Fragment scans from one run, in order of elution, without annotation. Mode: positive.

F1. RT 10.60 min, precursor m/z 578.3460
#m/z, norm. int.
577.3829, 1.1
577.8684, 0.5
578.3163, 0.9
578.3634, 100.0

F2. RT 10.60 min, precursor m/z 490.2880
#m/z, norm. int.
302.8364, 71.4
446.2493, 80.2
450.2520, 100.0

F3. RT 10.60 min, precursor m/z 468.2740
#m/z, norm. int.
89.0619, 78.0
133.0850, 51.2
177.1150, 76.8
214.1538, 100.0
225.1207, 91.5
226.9388, 51.2
251.1932, 100.0
375.3232, 52.5
386.2567, 52.5

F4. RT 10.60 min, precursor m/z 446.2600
#m/z, norm. int.
71.0891, 13.9
85.1026, 16.3
90.0645, 16.3
125.0639, 18.1
138.0489, 14.5
146.0934, 18.7
151.1579, 18.1
162.1196, 16.9
177.1149, 22.9
182.1840, 12.7
199.0154, 14.5
215.0864, 21.1
254.2189, 12.7
261.1813, 14.5
291.1316, 13.9
322.2739, 26.5
324.2839, 35.0
324.2986, 12.7
328.1283, 21.7
348.2875, 12.7
364.2281, 29.5
364.2706, 100.0
364.2932, 14.5
365.2771, 14.5
391.2494, 16.9
405.2686, 29.5
405.3027, 15.1
437.8175, 13.9

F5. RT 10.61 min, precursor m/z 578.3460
#m/z, norm. int.
368.3418, 100.0

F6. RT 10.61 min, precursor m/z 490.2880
#m/z, norm. int.
490.2153, 0.6
490.3105, 100.0
490.3617, 1.1

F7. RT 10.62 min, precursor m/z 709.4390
#m/z, norm. int.
85.0985, 42.1
172.9255, 36.8
188.0978, 40.3
189.1033, 66.6
223.1427, 36.8
276.1245, 38.6
328.0270, 42.1
379.2983, 66.6
465.7304, 73.7
466.2541, 100.0
480.2787, 45.6
499.1555, 43.8
500.1469, 75.4
501.1681, 45.6
506.0777, 38.6
523.1470, 47.3
534.3401, 66.6
536.8407, 36.8
568.3013, 54.4
581.1313, 42.1
586.0936, 42.1
601.3417, 50.8
607.7465, 42.1
622.4128, 45.6
629.4702, 49.1
653.6026, 56.1
663.3019, 40.3
701.8267, 38.6

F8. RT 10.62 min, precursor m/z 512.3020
#m/z, norm. int.
89.0612, 100.0
89.0648, 45.8
127.1101, 41.5
133.0825, 60.1
133.0910, 91.1
177.1118, 65.7
203.1055, 41.5
261.1224, 56.5
283.1763, 58.8
303.2332, 46.1
306.1667, 43.9
312.3029, 48.5
402.1854, 54.2
410.2082, 65.7
426.8827, 50.8
436.1768, 48.5
466.2122, 45.0
469.3362, 41.5
471.3118, 92.3
502.0351, 65.7

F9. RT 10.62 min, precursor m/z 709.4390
#m/z, norm. int.
189.0516, 1.5
312.2112, 1.2
327.1628, 1.2
332.2021, 1.5
354.1926, 1.3
400.2437, 2.1
410.2998, 1.7
415.2332, 1.4
428.3865, 1.5
438.4102, 1.8
446.8017, 2.4
449.0109, 1.2
455.2302, 1.2
457.7596, 1.8
461.3366, 1.3
469.6950, 1.6
484.3857, 1.2
500.1794, 1.4
564.7628, 1.4
565.3033, 1.4
582.9681, 1.3
605.2884, 1.5
618.7354, 4.3
653.3403, 1.7
674.4928, 1.7
685.8644, 1.3
704.4020, 4.7
709.4474, 100.0

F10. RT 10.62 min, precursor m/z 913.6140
#m/z, norm. int.
467.2337, 1.3
489.3566, 1.1
528.5659, 0.8
578.8287, 1.1
599.4044, 1.1
609.3177, 0.8
663.4497, 1.0
679.3855, 0.9
706.4341, 0.9
734.4458, 0.9
750.7200, 0.9
782.9244, 1.9
822.5900, 0.9
825.1401, 0.9
830.4151, 1.3
834.2794, 1.4
860.4938, 1.1
868.2844, 0.8
872.9470, 1.0
873.3441, 0.8
875.7524, 2.6
889.1172, 1.0
896.1125, 0.9
897.2034, 2.0
899.4794, 2.6
913.6107, 100.0

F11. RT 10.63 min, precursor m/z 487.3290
#m/z, norm. int.
89.0618, 12.3
122.0748, 26.8
123.0732, 12.3
148.9275, 100.0
207.7971, 39.5
218.9364, 16.8
253.2065, 27.2
285.1487, 15.0
319.2271, 13.2
348.3003, 11.8
388.0125, 13.6
403.1770, 13.6
406.2236, 35.4
429.0331, 22.3
470.1822, 68.6
470.2025, 45.0

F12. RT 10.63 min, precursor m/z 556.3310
#m/z, norm. int.
90.0664, 22.5
99.1151, 24.9
123.1148, 15.0
124.0869, 42.8
133.0856, 79.1
133.0929, 13.6
166.0515, 13.9
177.1068, 16.5
177.1147, 19.9
283.1785, 45.7
295.1714, 20.8
304.1914, 13.3
307.1903, 13.3
308.8459, 12.7
328.2517, 20.8
335.1406, 15.0
343.2382, 19.7
349.2058, 49.0
349.2256, 100.0
371.2304, 17.9
384.2692, 16.2
385.1885, 13.9
412.2903, 14.5
451.9596, 13.9
488.2103, 13.3
488.2281, 22.0
489.3558, 23.1
538.4551, 15.0

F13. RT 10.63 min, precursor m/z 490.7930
#m/z, norm. int.
95.0850, 40.0
147.0851, 42.1
175.0147, 25.3
176.9990, 25.3
223.0999, 26.3
251.0321, 24.2
278.1588, 46.3
296.1751, 25.3
337.2116, 48.4
341.2785, 24.2
353.2036, 24.2
387.3259, 100.0
396.2752, 32.6
403.4661, 28.4
408.3663, 26.3
409.2455, 22.1
410.1208, 48.4
411.4397, 31.6
414.3116, 23.2
417.2303, 48.4
432.3251, 44.2
435.2146, 47.3
447.2365, 58.9
450.2529, 51.6
450.2680, 65.2
451.2591, 60.0
472.4645, 34.7
473.3461, 32.6

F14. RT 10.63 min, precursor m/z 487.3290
#m/z, norm. int.
124.0750, 8.5
130.0367, 9.3
143.0838, 12.2
144.0867, 13.1
148.9264, 100.0
148.9353, 21.7
154.1005, 11.7
178.0907, 9.6
201.9953, 10.5
218.9269, 18.4
246.9360, 14.9
248.1020, 26.8
269.1769, 14.0
293.1749, 7.9
333.2552, 7.9
354.7734, 7.9
365.1496, 16.0
405.3989, 8.2
406.2326, 34.7
437.2363, 14.3
469.3357, 9.0
470.2000, 69.1

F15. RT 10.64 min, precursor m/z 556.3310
#m/z, norm. int.
85.1089, 33.6
87.0573, 27.1
125.0973, 20.5
127.0777, 22.1
133.0867, 35.3
133.0972, 31.2
135.0865, 42.6
175.1085, 36.9
188.1100, 25.4
215.1261, 27.1
217.0378, 23.0
305.2075, 22.1
328.2075, 21.3
346.3178, 27.1
349.2143, 100.0
349.2337, 40.2
350.2224, 25.4
371.2304, 26.2
371.2458, 27.1
393.2107, 37.7
394.1456, 22.1
426.3351, 28.7
428.2803, 21.3
448.2222, 29.5
488.1883, 40.2
488.2170, 37.7
517.2925, 27.1
539.4244, 23.0

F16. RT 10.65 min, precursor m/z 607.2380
#m/z, norm. int.
67.0540, 19.3
166.1206, 16.1
367.2272, 11.1
399.2932, 10.4
445.1925, 10.4
447.2294, 15.7
449.2981, 10.4
460.4236, 10.4
462.2285, 10.0
467.3193, 10.7
467.3723, 100.0
488.2142, 22.9
489.7152, 9.6
497.2984, 11.8
509.4149, 13.9
509.5342, 10.7
519.2462, 11.8
533.1600, 11.4
547.2256, 42.9
549.1628, 13.9
550.1778, 10.7
568.1631, 16.4
568.1955, 10.4
579.2568, 20.7
580.2748, 23.6
585.3616, 11.8
589.4630, 11.1
590.3585, 14.6

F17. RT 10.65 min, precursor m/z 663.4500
#m/z, norm. int.
117.0931, 64.1
124.0419, 66.7
161.1337, 100.0
205.1241, 61.6
268.1207, 51.3
301.0764, 61.6
301.1039, 56.4
302.8452, 51.3
313.2084, 79.5
336.2039, 87.2
356.2307, 94.9
393.2938, 48.7
428.2199, 74.3
437.2008, 71.8
459.8200, 84.7
463.2519, 66.7
484.3453, 53.9
488.2072, 48.7
512.7908, 56.4
534.0665, 59.0
562.4434, 51.3
563.3192, 61.6
574.3766, 59.0
596.2881, 51.3
625.2811, 53.9
643.2968, 64.1
650.9485, 61.6
658.0467, 69.3

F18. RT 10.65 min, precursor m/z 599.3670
#m/z, norm. int.
107.0492, 15.6
117.0924, 19.1
138.1002, 16.6
198.0490, 10.6
212.0575, 20.1
221.0531, 11.6
221.1395, 19.6
254.1089, 25.1
352.2111, 32.2
361.1714, 17.1
371.8554, 13.6
379.7430, 11.6
405.1817, 26.6
414.1909, 22.1
415.2535, 23.6
425.2612, 13.6
428.2846, 11.6
429.1919, 13.6
439.2632, 12.6
460.1891, 14.6
464.3341, 13.1
478.1873, 100.0
505.3075, 11.1
522.3249, 19.1
553.4569, 14.1
558.1000, 28.8
565.1439, 15.1
582.1476, 12.1

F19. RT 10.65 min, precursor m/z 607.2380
#m/z, norm. int.
89.0599, 35.3
89.0657, 25.2
180.1418, 51.5
187.1109, 24.2
190.0643, 30.3
232.8755, 24.2
239.2392, 23.2
274.1358, 26.2
309.1285, 29.3
380.3415, 40.4
382.2487, 28.2
434.2767, 34.3
441.3843, 28.2
467.3733, 100.0
468.4735, 28.2
484.1720, 43.4
484.7708, 24.2
494.3546, 25.2
519.2441, 36.3
527.1463, 24.2
547.3556, 40.4
549.2780, 37.3
563.1516, 24.2
568.0540, 29.3
568.3864, 73.6
577.3762, 28.2
585.3506, 45.4
589.3534, 29.3

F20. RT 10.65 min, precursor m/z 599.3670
#m/z, norm. int.
107.0823, 8.2
112.1166, 7.9
118.1011, 13.7
136.0402, 9.9
152.1506, 8.2
191.0192, 15.4
247.1261, 8.9
296.1595, 22.6
350.2224, 8.6
352.2065, 35.3
371.2221, 8.2
371.9493, 9.9
415.2589, 10.6
419.9472, 28.8
427.2337, 8.9
431.1975, 11.3
478.1781, 100.0
506.8626, 14.4
521.4064, 12.3
541.3192, 8.6
543.9435, 8.9
558.1188, 24.3
558.1398, 16.1
560.1270, 28.8
565.3517, 8.2
569.4059, 11.3
580.8238, 12.7
583.4213, 18.5

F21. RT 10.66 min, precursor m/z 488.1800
#m/z, norm. int.
86.0938, 4.7
91.0557, 5.2
102.0634, 5.7
148.9262, 100.0
173.1178, 5.9
174.9381, 5.7
180.0587, 4.7
218.9364, 6.4
231.1824, 8.3
232.1862, 8.7
246.9240, 10.7
246.9329, 11.0
278.1454, 5.7
321.2563, 5.7
333.2495, 5.2
335.1790, 5.0
388.8030, 5.0
406.2299, 28.4
407.2422, 5.4
411.2975, 15.1
421.0196, 6.4
441.3325, 5.9
443.2899, 8.0
447.2776, 6.9
470.1909, 64.7
470.2140, 17.8
471.1943, 12.5
480.0841, 5.9

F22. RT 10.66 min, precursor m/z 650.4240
#m/z, norm. int.
184.0739, 100.0
185.0746, 7.1
185.0865, 4.3

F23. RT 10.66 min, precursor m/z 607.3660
#m/z, norm. int.
137.0706, 37.6
235.2015, 22.0
250.1800, 22.9
259.9136, 30.3
289.1773, 29.4
301.0819, 46.8
332.6662, 34.9
341.1766, 37.6
352.2438, 39.5
391.2047, 22.9
393.2179, 23.9
393.2555, 43.1
452.2899, 49.5
463.3581, 22.9
479.2674, 23.9
494.3550, 35.8
499.2726, 22.9
521.5782, 28.4
543.4221, 31.2
547.2322, 45.9
547.3541, 34.9
563.3293, 35.8
566.9007, 100.0
567.1846, 24.8
567.2177, 23.9
567.3413, 33.9
571.4588, 32.1
572.3739, 25.7

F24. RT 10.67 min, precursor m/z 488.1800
#m/z, norm. int.
89.0600, 10.8
100.0752, 10.5
117.0983, 18.3
148.9246, 61.3
148.9315, 100.0
175.8990, 13.7
218.9297, 25.2
246.9226, 23.2
276.1762, 10.8
288.1923, 8.5
305.2042, 11.4
337.2982, 10.1
351.2531, 9.8
365.1459, 8.5
365.1605, 11.8
384.2050, 16.0
406.2187, 10.0
406.2330, 37.5
407.2355, 15.7
407.2866, 9.1
422.2536, 13.7
444.2916, 16.0
444.3557, 10.1
470.1920, 80.4
470.2095, 60.1
471.1913, 8.5
471.2135, 9.1
471.3327, 14.1

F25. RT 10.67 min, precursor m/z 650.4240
#m/z, norm. int.
184.0742, 100.0
185.0775, 4.0
650.4285, 25.9

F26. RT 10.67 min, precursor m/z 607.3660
#m/z, norm. int.
99.9872, 27.3
149.0271, 30.7
174.0665, 26.1
207.0720, 27.3
221.8479, 35.2
225.0465, 28.4
229.1099, 25.0
251.1293, 30.7
320.1228, 45.4
382.1554, 25.0
426.2209, 29.5
438.8040, 27.3
443.8989, 34.1
467.3726, 100.0
471.3418, 27.3
476.3218, 39.8
485.3167, 23.9
487.2629, 26.1
507.2807, 26.1
523.1530, 29.5
536.3431, 39.8
547.2534, 23.9
549.1729, 54.5
567.1791, 27.3
568.1707, 26.1
568.2368, 27.3
573.3419, 27.3
585.3497, 29.5

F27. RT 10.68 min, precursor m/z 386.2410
#m/z, norm. int.
123.0454, 3.2
135.0451, 100.0
136.0465, 5.7
145.0659, 5.7
149.0661, 3.5
157.0696, 3.3
161.0598, 12.5
173.0599, 3.3
175.0770, 4.6
313.1869, 10.1

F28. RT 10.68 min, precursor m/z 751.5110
#m/z, norm. int.
133.0818, 1.9
137.0997, 2.6
165.1226, 1.8
184.0815, 3.4
210.1122, 1.8
270.1127, 4.7
306.2304, 2.7
392.3288, 2.5
397.8249, 2.3
416.6907, 1.9
441.2977, 2.1
465.2651, 3.7
472.4142, 3.6
477.3286, 2.2
500.1733, 2.0
539.2940, 5.3
566.4423, 3.0
569.2540, 2.4
572.8457, 2.5
593.7675, 3.8
633.1117, 2.3
659.3972, 4.4
705.2299, 2.0
711.3459, 2.1
717.5080, 2.1
733.4093, 2.0
734.6584, 2.1
751.5222, 100.0

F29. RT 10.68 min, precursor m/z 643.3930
#m/z, norm. int.
71.0861, 40.3
163.0757, 46.8
215.1314, 100.0
215.1436, 48.4
228.1265, 43.5
257.1023, 41.9
378.2747, 56.5
379.0195, 38.7
385.1711, 75.8
401.2129, 38.7
428.2596, 77.4
429.2477, 67.8
430.2687, 82.3
451.7217, 38.7
469.3151, 41.9
481.2454, 38.7
511.2346, 50.0
528.3079, 45.1
559.2256, 38.7
559.3278, 40.3
575.2742, 67.8
575.2931, 59.7
581.3741, 50.0
621.8605, 46.8
625.4843, 53.2
626.5684, 48.4
627.3889, 46.8
631.3542, 75.8

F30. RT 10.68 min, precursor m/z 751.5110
#m/z, norm. int.
133.0821, 1.7
186.1198, 2.3
201.9841, 2.6
221.1118, 1.2
225.1828, 1.2
245.1326, 1.2
291.9944, 2.1
294.1707, 1.4
339.0224, 1.8
401.3270, 1.6
418.3448, 1.8
443.2024, 1.2
458.1694, 1.2
470.3452, 1.2
488.2214, 1.8
489.2168, 1.6
499.3756, 1.8
544.3631, 1.2
585.3986, 4.4
670.6141, 1.4
692.3060, 2.4
697.3199, 1.3
711.1442, 1.6
711.3289, 1.3
711.3813, 1.8
715.1973, 1.2
733.2756, 1.9
751.5203, 100.0

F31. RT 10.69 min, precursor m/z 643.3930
#m/z, norm. int.
89.0609, 37.1
129.0648, 66.4
215.1352, 100.0
230.0806, 25.0
233.1361, 18.1
248.9336, 18.1
301.0528, 34.5
301.0926, 49.2
311.2221, 50.9
319.2131, 21.6
336.0728, 41.4
344.1917, 20.7
355.2127, 27.6
361.2898, 31.1
363.1510, 21.6
413.3512, 21.6
429.2456, 31.9
465.3121, 19.8
550.3623, 19.0
557.2889, 20.7
562.1305, 26.7
575.2984, 52.6
576.2832, 37.1
589.8226, 19.0
596.2811, 19.0
602.3762, 19.0
625.3370, 19.0
626.8536, 31.1

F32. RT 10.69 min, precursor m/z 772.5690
#m/z, norm. int.
117.0860, 1.7
175.1252, 2.1
190.1248, 2.7
276.1518, 1.8
286.2522, 3.0
319.1516, 3.7
323.2652, 2.2
364.1210, 1.9
422.2764, 1.7
429.2511, 3.2
444.2827, 2.0
494.3895, 2.0
515.2621, 1.7
540.8210, 2.7
559.4178, 1.8
575.2882, 2.8
578.2649, 1.9
642.4025, 1.7
733.4645, 2.1
734.0378, 3.7
754.3393, 1.9
754.4239, 2.9
754.6025, 1.8
754.9479, 4.2
755.4395, 2.1
760.3578, 1.8
770.5454, 1.7
772.5768, 100.0

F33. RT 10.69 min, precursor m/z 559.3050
#m/z, norm. int.
89.0579, 42.5
108.0512, 33.0
155.1445, 23.4
173.0914, 27.7
246.2014, 55.3
248.1698, 35.1
255.1203, 71.3
292.9224, 33.0
308.9077, 23.4
310.1802, 60.6
323.1490, 31.9
352.2251, 100.0
387.2160, 39.4
387.2523, 27.7
435.2078, 25.5
463.3337, 31.9
467.3193, 27.7
468.3173, 25.5
478.1847, 81.9
487.3163, 33.0
510.7498, 70.2
513.2952, 43.6
518.1590, 29.8
518.9879, 28.7
519.2615, 25.5
541.3931, 25.5
542.3057, 57.5
551.4899, 40.4

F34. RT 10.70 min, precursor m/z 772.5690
#m/z, norm. int.
147.1119, 4.4
177.1036, 4.0
184.0726, 3.5
195.1800, 4.5
196.0596, 3.3
210.9876, 5.7
247.0970, 4.0
255.1588, 4.2
269.1665, 11.5
427.1985, 3.1
452.2790, 5.2
490.6641, 4.4
544.0021, 7.5
575.3053, 14.3
586.7428, 3.8
623.7504, 4.7
695.0902, 3.7
695.2330, 4.2
703.4761, 3.3
724.0353, 3.8
727.4323, 4.4
729.5276, 7.0
736.8789, 3.3
737.5570, 3.7
738.9687, 3.3
743.9723, 11.2
757.9755, 4.9
772.5681, 100.0

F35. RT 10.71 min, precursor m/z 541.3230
#m/z, norm. int.
137.1373, 26.7
170.1588, 23.3
171.1112, 20.8
175.1469, 20.0
185.1558, 37.5
195.0730, 23.3
198.1519, 24.2
199.0658, 21.7
208.9901, 40.0
252.1647, 24.2
283.2721, 59.2
289.1934, 27.5
315.0435, 20.0
316.0060, 25.8
320.7108, 25.0
322.3168, 100.0
334.2400, 43.3
334.2589, 51.7
370.9756, 27.5
378.2251, 90.0
440.8234, 20.0
443.3500, 21.7
460.2098, 72.5
467.2899, 30.0
472.2285, 20.8
497.8117, 35.8
514.2649, 20.8
519.3288, 26.7

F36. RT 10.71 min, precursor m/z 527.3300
#m/z, norm. int.
117.0816, 26.9
152.1152, 55.1
171.1019, 29.5
207.0652, 32.0
236.1763, 26.9
256.2050, 26.9
256.8370, 32.0
274.1562, 25.6
286.1833, 32.0
295.9286, 65.4
306.9673, 35.9
311.1258, 25.6
315.2035, 38.4
338.0846, 24.4
339.2422, 35.9
340.3370, 35.9
374.3042, 29.5
413.1723, 25.6
423.3683, 35.9
425.3130, 50.0
435.2120, 25.6
468.4184, 34.6
470.2054, 25.6
484.3930, 33.3
485.3173, 25.6
509.3127, 100.0
511.3176, 25.6
527.3305, 64.1

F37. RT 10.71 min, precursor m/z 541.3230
#m/z, norm. int.
83.0836, 16.9
95.0499, 14.2
150.0930, 14.2
173.0773, 17.6
174.1440, 25.7
179.7938, 14.9
198.1423, 17.9
198.1499, 26.7
200.8634, 14.2
214.1249, 16.2
214.1998, 19.6
215.0180, 14.9
247.2407, 14.2
322.3175, 100.0
323.3128, 52.6
323.3229, 16.6
342.1701, 16.2
375.7629, 22.3
378.2246, 16.9
379.1769, 15.5
379.2249, 20.3
438.7770, 15.5
441.8057, 16.2
443.2787, 17.6
467.3306, 27.7
470.3245, 14.2
473.3038, 17.6
512.3627, 20.3

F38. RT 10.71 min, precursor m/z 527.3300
#m/z, norm. int.
133.0860, 15.4
134.0952, 21.6
165.0516, 16.2
197.0564, 72.5
216.0423, 14.7
243.1680, 22.4
244.9783, 15.4
268.2999, 17.0
293.1621, 16.2
303.2334, 16.2
306.2435, 19.3
340.3130, 34.7
341.1545, 15.4
363.2688, 29.3
371.7930, 15.4
379.0684, 18.5
392.2048, 29.3
394.9417, 17.7
401.1584, 22.4
441.3265, 14.7
448.1876, 15.4
482.1818, 15.4
487.3275, 16.2
488.1967, 16.2
488.2878, 15.4
493.3381, 16.2
500.3064, 34.7
527.3328, 100.0

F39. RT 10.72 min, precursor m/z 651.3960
#m/z, norm. int.
133.0917, 10.3
149.0588, 10.9
184.0760, 21.2
221.1319, 10.3
259.1692, 14.5
269.0553, 10.3
298.1512, 10.3
345.1021, 15.5
374.3082, 10.9
416.1957, 12.9
473.2817, 12.4
487.7953, 15.5
511.1579, 14.5
543.2851, 12.9
560.3130, 14.0
563.4355, 11.9
578.3698, 10.9
591.3591, 14.5
592.2759, 27.4
594.3520, 11.9
595.7685, 17.1
610.2634, 24.3
610.3132, 11.9
623.2805, 14.5
632.0041, 16.0
632.6736, 15.5
634.2283, 11.9
651.3921, 100.0

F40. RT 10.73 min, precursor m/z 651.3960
#m/z, norm. int.
184.0753, 100.0
184.0862, 27.1
216.0392, 22.4
236.8968, 21.5
245.2529, 22.4
300.2029, 20.6
345.2093, 17.7
379.1491, 22.4
412.3171, 21.5
432.2752, 20.6
436.2176, 19.6
474.2267, 18.7
479.3286, 17.7
498.3152, 18.7
540.8395, 24.3
554.4050, 17.7
564.3189, 23.4
575.3597, 28.0
576.5049, 19.6
585.3599, 22.4
587.4440, 22.4
591.4004, 26.2
594.8837, 30.8
611.0950, 19.6
633.4204, 18.7
634.3986, 26.2
635.5085, 28.0
639.5295, 43.9

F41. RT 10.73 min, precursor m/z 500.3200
#m/z, norm. int.
83.0496, 56.0
117.0993, 62.0
165.0869, 84.0
189.0678, 44.0
245.1103, 54.0
271.0031, 44.0
279.2255, 58.0
282.1768, 48.0
285.1020, 60.0
285.1808, 100.0
288.2853, 74.0
296.2255, 44.0
297.2153, 50.0
300.2887, 56.0
314.2297, 48.0
315.1540, 50.0
319.1407, 86.9
319.1548, 48.0
354.2753, 48.0
375.2074, 44.0
419.3769, 44.0
421.2366, 48.0
438.3100, 44.0
454.1647, 82.0
458.2413, 64.0
472.3018, 48.0
478.8949, 44.0
482.2693, 48.0

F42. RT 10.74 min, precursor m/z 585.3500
#m/z, norm. int.
104.1057, 47.7
118.0961, 50.0
207.0730, 50.0
237.1709, 43.2
266.1311, 45.5
282.1681, 59.1
297.1646, 47.7
315.1101, 50.0
336.7383, 45.5
359.1452, 45.5
380.9998, 45.5
385.1686, 47.7
386.1717, 54.6
401.3879, 65.9
422.9673, 68.2
441.2983, 45.5
442.3875, 91.0
463.2606, 47.7
478.5167, 47.7
494.3466, 45.5
497.1375, 45.5
505.6680, 54.6
510.2462, 59.1
511.2302, 50.0
526.3964, 59.1
546.2191, 100.0
550.9133, 88.7
552.2810, 47.7

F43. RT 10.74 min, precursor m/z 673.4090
#m/z, norm. int.
59.0503, 2.2
83.0850, 2.0
175.1270, 2.1
186.0745, 2.1
187.1354, 2.8
327.1377, 2.1
335.1432, 3.2
356.9618, 2.1
385.2099, 2.2
394.1667, 2.2
427.3649, 2.5
467.1380, 2.2
474.1506, 2.5
474.9058, 2.2
485.2168, 2.1
499.8857, 6.6
525.3226, 2.1
526.3549, 2.1
551.3774, 2.2
555.3457, 2.9
560.4042, 3.6
571.2847, 2.7
584.5997, 2.4
594.4093, 4.8
632.3430, 2.1
637.3192, 2.1
637.3788, 3.5
673.4188, 100.0

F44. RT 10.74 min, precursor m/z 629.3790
#m/z, norm. int.
124.0669, 63.8
161.1118, 34.8
188.1326, 46.4
199.1018, 39.1
228.2054, 50.7
235.1743, 29.0
267.1217, 29.0
305.2455, 29.0
319.2434, 60.9
367.1909, 39.1
375.2982, 40.6
387.2471, 47.8
415.2857, 39.1
419.1365, 36.2
458.9663, 31.9
462.2479, 58.0
468.2589, 30.4
495.6576, 100.0
499.2755, 30.4
516.2994, 43.5
519.1224, 30.4
526.3901, 31.9
531.9048, 34.8
541.9617, 44.9
550.3173, 37.7
551.3172, 98.6
589.3135, 30.4
618.4454, 33.3

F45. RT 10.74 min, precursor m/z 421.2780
#m/z, norm. int.
79.0606, 8.5
100.0426, 7.2
113.1371, 6.5
123.0449, 9.6
175.1541, 5.4
179.9951, 9.6
181.8806, 6.1
211.0682, 5.2
227.1833, 7.2
247.1910, 5.2
250.1683, 24.5
250.1806, 100.0
251.1832, 8.8
251.1920, 23.6
257.1979, 5.4
263.1720, 11.1
264.1757, 13.2
276.1951, 7.8
281.1808, 5.2
281.1935, 8.5
292.2015, 7.6
333.3401, 5.4
340.2897, 8.7
374.3062, 97.0
390.2945, 11.1
390.3070, 16.5
401.8116, 6.5
404.2550, 16.3

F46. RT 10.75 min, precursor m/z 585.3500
#m/z, norm. int.
123.1235, 69.5
137.0928, 42.4
146.0933, 33.9
277.2715, 35.6
284.0787, 35.6
302.0757, 100.0
322.2137, 40.7
335.1955, 83.0
342.9818, 56.0
394.7112, 39.0
408.3663, 42.4
441.3372, 47.5
463.1191, 40.7
467.2586, 39.0
473.3182, 35.6
482.2554, 67.8
485.4235, 44.1
502.9543, 37.3
503.3393, 33.9
527.1870, 33.9
534.2515, 33.9
535.2870, 39.0
544.9959, 40.7
549.2286, 39.0
550.8382, 42.4
557.9034, 44.1
563.9523, 54.3
567.5194, 57.6

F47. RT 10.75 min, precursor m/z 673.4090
#m/z, norm. int.
117.0946, 36.9
128.0726, 32.3
151.0722, 32.3
175.1359, 53.8
209.8864, 30.8
214.0657, 50.8
224.1340, 38.5
282.2767, 40.0
315.1579, 35.4
327.1292, 36.9
385.1717, 38.5
385.9480, 32.3
398.7343, 100.0
407.3059, 33.8
433.2455, 33.8
438.4262, 52.3
447.2170, 50.8
482.3505, 44.6
489.3666, 36.9
498.2101, 36.9
525.3380, 33.8
549.1083, 33.8
561.6677, 32.3
567.2520, 49.2
591.1780, 38.5
613.3326, 32.3
632.9957, 32.3
633.1588, 33.8

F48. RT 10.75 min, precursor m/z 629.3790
#m/z, norm. int.
86.0996, 51.4
102.0673, 18.7
167.1559, 46.7
211.0939, 17.7
223.0956, 18.7
265.1785, 26.2
331.3007, 23.4
360.2838, 22.4
380.1815, 19.6
393.2861, 52.3
443.2604, 29.9
445.2375, 17.7
487.2041, 17.7
489.2987, 25.2
505.8436, 19.6
507.2888, 26.2
516.4134, 18.7
525.2290, 34.6
529.9952, 17.7
530.0140, 17.7
549.3164, 20.6
550.3802, 18.7
551.3058, 100.0
559.3329, 21.5
561.3929, 19.6
586.3029, 47.7
589.2284, 26.2
590.1879, 19.6

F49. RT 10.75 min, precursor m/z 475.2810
#m/z, norm. int.
123.0515, 67.4
153.0631, 100.0
179.1854, 58.7
186.9910, 58.7
219.1800, 47.2
233.1303, 47.8
239.1810, 67.4
287.0894, 52.2
290.2529, 54.3
295.2020, 45.6
301.1919, 63.0
309.1872, 63.0
326.3152, 43.5
327.2473, 43.5
334.2575, 76.0
338.7036, 43.5
351.2753, 54.3
367.3040, 71.7
385.8035, 80.4
404.3090, 43.5
413.3477, 50.0
418.2784, 43.5
434.1745, 47.8
457.3113, 88.6
457.3360, 95.2
458.3193, 87.0
458.3442, 52.2
463.5509, 54.3

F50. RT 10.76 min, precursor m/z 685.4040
#m/z, norm. int.
133.0857, 1.5
169.0427, 1.8
185.0446, 1.8
185.0770, 2.0
259.1335, 1.5
263.1124, 1.8
273.2041, 2.3
337.1803, 1.8
374.3064, 1.6
394.2656, 1.5
435.2253, 1.8
454.5527, 1.8
485.7071, 1.9
497.3041, 1.7
510.1797, 1.8
510.3363, 2.3
516.3154, 1.7
525.0634, 1.5
549.2800, 6.5
555.6970, 1.7
619.3342, 2.8
622.0211, 1.5
627.2216, 1.5
633.8336, 1.5
638.8832, 2.1
646.0447, 3.2
651.8859, 3.2
685.4107, 100.0

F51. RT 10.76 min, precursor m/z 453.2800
#m/z, norm. int.
95.9746, 100.0
117.0852, 39.1
117.0911, 39.1
133.0826, 39.1
135.1104, 67.4
135.1208, 71.8
147.0055, 52.2
163.0660, 45.7
175.1391, 60.9
180.1371, 39.1
210.0459, 45.7
211.0553, 41.3
267.0971, 39.1
272.8997, 39.1
281.0110, 50.0
327.0682, 73.9
330.1041, 41.3
337.0620, 41.3
339.0756, 47.8
349.1335, 54.4
371.1726, 43.5
371.2040, 47.8
377.2232, 52.2
390.1757, 43.5
390.3072, 52.2
413.2092, 45.7
430.2867, 47.8
435.2439, 41.3

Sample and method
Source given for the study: cover crops
Preparation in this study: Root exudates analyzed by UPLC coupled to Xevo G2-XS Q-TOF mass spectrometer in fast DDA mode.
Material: root exudate
Project: CoverCrop RootExudates LCMS/MS DDA
Tags: cover crops
